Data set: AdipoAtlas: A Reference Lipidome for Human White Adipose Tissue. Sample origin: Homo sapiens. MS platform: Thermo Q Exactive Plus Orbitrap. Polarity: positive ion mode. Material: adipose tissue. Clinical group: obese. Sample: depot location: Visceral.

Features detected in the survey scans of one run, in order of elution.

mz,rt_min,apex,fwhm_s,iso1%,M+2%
727.573,7.60,1.0e6,12,41,9
818.709,7.60,2.9e5,11,25,-
559.702,7.61,2.1e5,6,-,-
829.531,7.62,2.1e5,19,-,-
783.638,7.63,1.8e6,7,47,-
707.597,7.63,1.5e6,6,14,-
807.635,7.63,1.5e6,7,-,-
771.638,7.63,1.1e6,6,47,-
413.312,7.63,8.0e5,10,45,-
790.678,7.63,7.5e5,9,-,-
837.682,7.63,6.2e5,13,58,-
823.667,7.63,5.1e5,12,-,-
829.715,7.63,4.7e5,15,-,-
819.650,7.63,3.2e5,5,64,-
823.609,7.63,2.2e5,7,38,-
691.575,7.63,2.0e5,7,51,-
158.973,7.66,6.2e5,3,-,-
398.288,7.66,5.1e5,6,40,-
433.825,7.66,2.8e5,8,-,-
756.609,7.66,2.0e5,7,-,-
741.656,7.66,5.3e5,7,16,-
427.328,7.67,3.2e5,12,-,-
420.319,7.67,2.3e5,12,49,-
388.801,7.68,1.2e6,6,37,-
399.296,7.68,6.9e5,7,15,-
214.085,7.68,4.6e5,7,-,-
755.607,7.68,3.9e5,6,-,-
781.620,7.69,1.7e6,7,47,7
737.641,7.69,1.5e6,6,-,-
180.978,7.69,1.0e6,6,-,-
677.559,7.69,1.0e6,6,46,8
779.603,7.69,6.6e5,7,51,-
831.695,7.69,6.5e5,7,47,13
158.973,7.69,6.2e5,4,-,-
795.635,7.69,3.7e5,8,-,-
744.610,7.69,3.0e5,6,-,-
824.669,7.69,2.9e5,12,-,-
776.603,7.69,2.8e5,5,68,-
825.624,7.69,2.8e5,9,-,-
797.593,7.69,2.7e5,5,50,-
830.719,7.69,2.3e5,12,26,-
434.327,7.69,2.1e5,9,-,-
419.809,7.70,3.5e5,4,-,-
212.074,7.71,1.4e6,10,-,-
399.798,7.71,2.9e5,6,36,-
344.192,7.72,2.0e5,6,-,-
743.606,7.72,6.7e5,5,-,-
751.572,7.73,1.2e6,5,49,-
562.845,7.73,1.1e6,31,15,-
384.272,7.73,5.9e5,6,-,-
769.562,7.73,5.3e5,5,38,-
405.793,7.73,4.1e5,5,53,-
767.603,7.73,3.9e5,5,-,-
588.383,7.73,3.1e5,11,82,-
301.012,7.73,2.3e5,2,-,-
778.610,7.73,2.1e5,6,81,-
159.970,7.75,1.6e6,5,-,-
158.013,7.75,1.3e6,8,-,-
385.280,7.75,1.1e6,5,49,-
397.805,7.75,2.0e5,4,-,-
384.774,7.76,2.5e5,6,-,-
750.579,7.76,2.4e5,6,67,-
414.780,7.76,2.4e5,6,43,-
203.997,7.76,2.0e5,5,-,-
165.051,7.77,1.4e6,5,-,-
553.830,7.77,1.9e5,4,-,-
715.575,7.78,6.2e5,6,46,-
739.572,7.78,4.0e5,5,39,-
214.084,7.78,4.7e5,6,-,-
214.085,7.78,4.5e5,4,-,-
300.301,7.78,3.9e5,6,25,-
736.564,7.78,3.4e5,4,60,-
454.389,7.78,2.5e5,6,-,-
589.052,7.78,2.0e5,10,-,-
175.891,7.79,4.3e5,3,-,-
386.238,7.79,2.4e5,7,-,-
801.543,7.80,5.0e5,10,-,-
724.054,7.80,2.7e5,3,-,-
448.342,7.80,2.1e5,5,-,-
384.290,7.81,4.6e5,8,-,-
401.762,7.81,3.7e5,10,-,-
379.136,7.81,2.8e5,4,-,-
183.102,7.81,2.0e5,13,-,-
741.530,7.82,1.1e6,12,46,-
160.023,7.82,2.2e5,76,-,-
739.515,7.82,1.9e5,10,57,-
212.074,7.83,1.5e6,8,-,-
341.181,7.83,5.8e5,6,15,-
714.560,7.83,4.0e5,4,98,-
763.550,7.83,1.9e5,6,89,-
722.548,7.84,1.8e6,6,69,-
391.778,7.84,1.6e6,9,54,-
723.539,7.84,1.1e6,10,52,-
727.562,7.84,9.2e5,10,17,-
400.764,7.84,8.3e5,9,35,-
363.162,7.84,7.1e5,7,22,-
175.891,7.84,5.8e5,5,-,-
164.128,7.84,4.1e5,2,-,-
176.142,7.84,2.3e5,7,-,-
819.515,7.84,2.3e5,9,56,-
370.257,7.85,9.1e5,7,55,-
383.789,7.85,6.7e5,7,16,-
731.534,7.85,3.8e5,7,95,-
802.547,7.85,2.5e5,10,-,-
159.970,7.85,1.2e6,3,-,-
214.095,7.85,5.2e5,15,-,-
721.540,7.86,4.5e5,6,85,-
442.228,7.86,3.7e5,11,24,-
164.128,7.87,1.6e6,2,-,-
372.268,7.87,3.9e5,9,-,-
392.781,7.87,2.4e5,7,-,-
726.057,7.87,2.4e5,10,-,-
715.540,7.87,2.3e5,4,90,-
687.544,7.88,5.2e5,6,36,-
158.013,7.89,1.3e6,4,-,-
428.373,7.89,1.1e6,7,30,-
214.084,7.89,4.7e5,3,-,-
518.317,7.89,4.5e5,20,19,-
636.496,7.89,3.7e5,8,-,-
708.532,7.89,2.9e5,7,94,-
159.970,7.91,1.7e6,3,-,-
711.541,7.91,8.6e5,7,40,-
574.043,7.91,2.5e5,11,-,-
212.074,7.91,1.5e6,11,-,-
698.529,7.91,9.5e5,6,-,-
357.249,7.91,8.0e5,5,35,-
721.585,7.91,4.3e5,6,-,-
377.762,7.91,3.9e5,5,42,-
364.257,7.91,3.0e5,7,56,-
518.819,7.91,2.4e5,17,-,-
170.027,7.92,1.9e5,57,-,-
198.951,7.93,2.4e5,28,-,-
673.528,7.94,1.8e6,5,43,-
158.154,7.94,6.7e5,25,-,-
760.586,7.94,2.3e5,29,-,-
386.749,7.94,1.9e5,5,-,-
722.588,7.94,1.9e5,6,-,-
661.528,7.95,7.6e5,6,45,-
713.499,7.95,4.8e5,6,32,-
699.532,7.95,2.7e5,5,-,-
758.570,7.95,2.5e5,15,-,-
223.097,7.96,3.0e5,25,-,-
158.973,7.97,7.9e5,16,-,-
424.342,7.98,1.4e6,6,33,4
508.377,7.98,6.8e5,6,34,-
280.954,7.98,3.1e5,49,-,-
694.517,7.98,2.4e5,7,100,-
647.540,7.98,1.9e5,3,-,-
158.013,7.98,1.4e6,2,-,-
214.096,7.98,4.6e5,3,-,-
562.344,7.99,1.9e6,51,-,-
355.758,7.99,2.9e5,6,51,-
165.051,8.00,1.7e6,12,-,-
719.570,8.00,1.2e6,6,45,6
363.747,8.00,9.8e5,6,35,-
199.189,8.00,9.4e5,4,7,-
372.733,8.00,3.7e5,6,38,-
666.485,8.00,3.0e5,4,84,-
573.708,8.00,2.9e5,16,-,-
717.554,8.00,2.7e5,7,49,-
745.480,8.00,2.5e5,7,35,-
603.059,8.00,2.1e5,12,28,-
685.468,8.01,1.3e6,6,36,6
669.996,8.02,2.0e5,6,-,-
343.233,8.03,1.4e6,6,42,-
160.023,8.03,2.4e5,21,-,-
603.394,8.03,2.0e5,16,-,-
175.985,8.04,1.3e6,8,-,-
506.361,8.04,1.2e6,6,29,5
158.973,8.04,8.2e5,22,-,-
214.084,8.04,6.9e5,4,-,-
563.347,8.04,4.1e5,22,-,-
459.267,8.04,2.4e5,34,-,-
398.327,8.07,1.5e6,6,25,-
544.340,8.07,1.4e6,9,32,-
199.039,8.07,9.3e5,8,-,-
422.326,8.07,1.9e5,6,-,-
159.970,8.08,1.8e6,18,-,-
158.013,8.08,1.6e6,6,-,-
214.095,8.08,4.1e5,6,-,-
494.361,8.08,2.1e5,6,-,-
214.085,8.09,6.0e5,8,-,-
180.979,8.10,1.4e6,35,-,-
546.354,8.10,8.0e5,6,30,-
158.013,8.11,1.6e6,2,-,-
502.327,8.11,7.5e5,6,29,-
280.092,8.11,4.8e5,17,11,-
214.085,8.12,5.8e5,12,-,-
158.154,8.13,6.6e5,9,-,-
284.177,8.13,3.3e5,6,35,-
518.302,8.13,2.1e5,5,-,-
528.394,8.14,1.3e6,6,-,-
567.356,8.14,7.5e5,5,-,-
262.982,8.15,4.7e5,68,-,-
158.013,8.16,1.5e6,3,-,-
370.295,8.17,5.5e5,7,25,-
584.357,8.18,2.3e6,48,58,-
165.051,8.18,1.9e6,13,-,-
199.039,8.18,1.0e6,9,-,-
258.110,8.19,1.5e6,22,9,-
372.311,8.19,1.2e6,6,22,-
189.074,8.19,2.7e5,16,-,-
510.356,8.19,2.2e5,6,34,-
171.149,8.20,5.8e5,153,-,-
170.129,8.20,3.1e5,116,-,-
233.915,8.21,3.5e5,15,-,-
235.913,8.21,3.1e5,16,-,-
572.371,8.22,2.2e5,6,31,-
158.013,8.23,1.7e6,4,-,-
175.985,8.23,1.3e6,7,-,-
550.387,8.23,4.1e5,6,25,-
184.073,8.24,7.6e5,4,-,-
568.340,8.24,7.3e5,7,35,-
588.384,8.24,2.9e5,12,78,-
518.323,8.25,1.3e6,6,29,-
368.280,8.25,2.0e5,6,-,-
165.051,8.27,1.7e6,7,-,-
214.086,8.27,7.3e5,5,-,-
159.970,8.28,1.9e6,7,-,-
158.013,8.28,1.5e6,3,-,-
176.103,8.28,3.2e5,6,-,-
566.322,8.29,1.0e6,5,30,-
486.255,8.29,5.5e5,8,-,-
570.356,8.29,3.7e5,7,40,-
534.296,8.29,3.3e5,6,26,-
562.327,8.30,7.4e5,5,25,-
214.085,8.30,6.1e5,15,-,-
582.296,8.30,2.1e5,6,46,-
491.210,8.30,2.0e5,7,23,-
158.013,8.30,1.6e6,7,-,-
212.074,8.31,1.6e6,44,-,-
175.985,8.31,1.1e6,4,-,-
158.154,8.31,6.8e5,16,-,-
540.331,8.31,5.3e5,22,67,-
223.097,8.31,3.1e5,33,25,-
162.969,8.32,4.9e5,54,-,-
529.376,8.32,4.0e5,5,-,-
186.113,8.32,2.2e5,7,-,-
617.734,8.32,2.2e5,6,-,-
494.324,8.33,1.2e6,6,-,-
550.375,8.33,8.3e5,7,-,-
482.324,8.33,7.1e5,5,22,-
1074.745,8.33,3.9e5,4,64,25
545.859,8.33,2.7e5,3,-,-
594.486,8.33,2.6e5,7,48,-
1073.733,8.33,2.5e5,5,-,-
627.368,8.34,7.1e5,6,29,-
548.373,8.34,6.7e5,7,45,-
544.851,8.34,2.3e5,5,-,-
527.388,8.34,2.0e5,5,-,-
567.356,8.35,2.3e6,7,30,5
284.177,8.35,8.5e5,6,-,-
587.453,8.35,5.0e5,5,28,-
511.389,8.35,4.0e5,3,33,-
1057.792,8.35,2.5e5,3,52,-
566.350,8.35,2.2e5,5,-,-
1079.773,8.36,8.1e5,5,52,-
293.182,8.36,4.5e5,6,31,-
1072.730,8.36,3.5e5,5,-,-
773.458,8.36,2.6e5,6,32,-
430.265,8.36,3.3e5,7,-,-
407.189,8.37,7.9e5,6,23,-
214.095,8.37,6.0e5,5,-,-
560.312,8.37,5.4e5,7,33,-
618.069,8.37,2.1e5,11,-,-
284.678,8.37,2.1e5,7,-,-
175.985,8.38,1.2e6,9,-,-
510.356,8.38,1.0e6,6,33,-
592.470,8.38,2.7e5,7,33,-
569.353,8.38,1.9e5,7,-,-
163.098,8.39,5.0e5,3,-,-
151.098,8.39,4.2e5,3,-,-
214.085,8.40,4.9e5,3,-,-
342.264,8.40,2.4e5,6,28,-
344.280,8.41,3.9e5,6,30,-
468.309,8.42,2.6e5,5,31,-
165.051,8.42,1.6e6,4,-,-
180.979,8.42,1.1e6,4,6,-
279.647,8.42,3.2e5,5,35,-
508.340,8.42,2.7e5,7,31,-
1046.714,8.42,2.5e5,5,48,-
559.299,8.42,2.0e5,5,-,-
158.013,8.43,1.5e6,3,-,-
515.384,8.43,2.0e5,4,-,-
276.652,8.44,2.8e5,6,-,-
515.313,8.44,2.5e5,5,-,-
534.296,8.45,2.1e6,6,27,-
199.039,8.45,9.2e5,4,-,-
558.296,8.45,6.1e5,6,-,-
594.308,8.45,4.9e5,7,34,-
1013.655,8.45,4.1e5,4,66,16
184.073,8.45,3.9e5,6,-,-
554.393,8.45,3.2e5,6,28,-
314.020,8.45,3.0e5,7,-,-
740.398,8.45,2.7e5,5,27,-
603.299,8.45,2.2e5,7,25,-
267.647,8.48,2.3e5,8,32,-
159.970,8.49,1.6e6,4,-,-
222.005,8.50,5.5e5,115,-,-
516.307,8.51,7.9e5,5,29,-
219.171,8.51,2.2e5,6,-,-
504.306,8.52,3.5e5,5,37,-
253.037,8.52,2.4e5,45,-,-
165.051,8.53,1.8e6,11,-,-
603.059,8.54,2.1e5,16,-,-
158.154,8.56,6.5e5,7,-,-
248.043,8.56,2.6e5,35,-,-
158.013,8.57,1.5e6,7,-,-
175.985,8.57,1.2e6,18,-,-
180.979,8.59,1.2e6,11,-,-
166.086,8.59,8.5e5,12,12,-
158.013,8.60,1.5e6,8,-,-
214.084,8.60,7.2e5,29,-,-
199.039,8.61,9.7e5,12,-,-
468.309,8.62,1.3e6,6,24,3
158.154,8.62,6.4e5,6,-,-
214.085,8.64,6.6e5,16,-,-
180.979,8.66,1.2e6,19,-,-
166.086,8.66,8.2e5,2,-,-
316.249,8.66,4.4e5,6,20,-
282.027,8.66,1.9e5,31,-,-
199.189,8.68,9.3e5,4,-,-
510.392,8.68,5.3e5,6,32,-
165.051,8.69,1.7e6,8,-,-
166.086,8.69,8.3e5,4,-,-
154.059,8.71,7.2e5,3,4,-
562.344,8.71,6.3e5,23,59,-
508.377,8.72,1.3e6,6,30,4
170.033,8.72,2.5e5,6,-,-
158.013,8.74,1.6e6,34,-,-
199.039,8.75,8.3e5,9,-,-
530.281,8.77,5.0e5,11,30,-
329.316,8.80,2.4e5,6,-,-
165.051,8.81,1.9e6,4,-,-
212.074,8.81,1.4e6,3,-,-
451.215,8.81,3.6e5,7,24,-
474.291,8.81,2.5e5,6,19,-
158.154,8.82,6.0e5,6,-,-
153.114,8.82,2.2e5,4,-,-
482.361,8.84,2.1e6,6,27,5
550.351,8.84,2.4e5,32,27,-
159.970,8.87,1.7e6,24,-,-
175.985,8.88,1.2e6,7,-,-
212.074,8.91,1.5e6,11,-,-
718.550,8.92,1.1e6,6,42,12
223.097,8.93,3.2e5,15,-,-
628.383,8.94,2.0e6,49,-,-
158.154,8.94,6.0e5,7,-,-
166.086,8.94,5.7e5,18,-,-
199.039,8.97,9.0e5,7,-,-
628.885,8.99,1.3e6,50,-,-
288.217,8.99,4.4e5,6,21,-
180.979,9.00,1.1e6,5,-,-
214.085,9.00,6.5e5,14,-,-
175.985,9.01,1.2e6,5,-,-
170.027,9.01,1.9e5,22,-,-
165.051,9.02,1.8e6,13,-,-
184.003,9.03,2.6e5,37,-,-
189.074,9.07,3.3e5,185,-,-
175.985,9.08,1.3e6,5,-,-
199.039,9.09,9.3e5,6,-,-
584.357,9.09,8.1e5,21,52,-
301.285,9.09,8.0e5,6,17,-
223.097,9.10,3.0e5,10,-,-
158.154,9.11,5.8e5,3,-,-
171.149,9.13,5.3e5,18,-,-
223.097,9.14,2.8e5,7,21,-
159.970,9.15,1.7e6,5,-,-
572.365,9.15,2.3e5,27,-,-
199.189,9.18,1.0e6,8,-,-
175.985,9.19,1.3e6,10,-,-
161.968,9.19,2.8e5,66,-,-
212.074,9.19,1.6e6,10,-,-
214.085,9.19,6.8e5,13,-,-
286.201,9.19,3.7e5,7,23,-
481.281,9.19,3.6e5,85,-,-
180.979,9.22,1.1e6,24,5,-
574.307,9.22,4.4e5,12,30,-
159.970,9.23,1.7e6,3,-,-
629.386,9.23,4.9e5,49,-,-
214.085,9.24,7.3e5,11,-,-
199.039,9.28,9.2e5,3,-,-
158.154,9.28,6.1e5,9,-,-
212.074,9.30,1.5e6,5,-,-
223.097,9.30,3.0e5,27,-,-
199.039,9.32,9.5e5,4,-,-
158.154,9.32,6.0e5,3,-,-
481.783,9.32,1.9e5,64,-,-
650.396,9.33,1.9e6,46,63,-
211.013,9.33,1.1e6,56,-,-
158.154,9.37,6.1e5,7,-,-
199.039,9.38,1.0e6,2,-,-
159.970,9.39,1.8e6,10,-,-
214.085,9.39,7.3e5,25,-,-
212.074,9.40,1.6e6,6,-,-
199.189,9.40,9.9e5,7,-,-
214.096,9.40,4.0e5,4,-,-
175.985,9.41,1.2e6,6,-,-
159.031,9.41,3.2e5,10,-,-
214.095,9.42,4.8e5,52,-,-
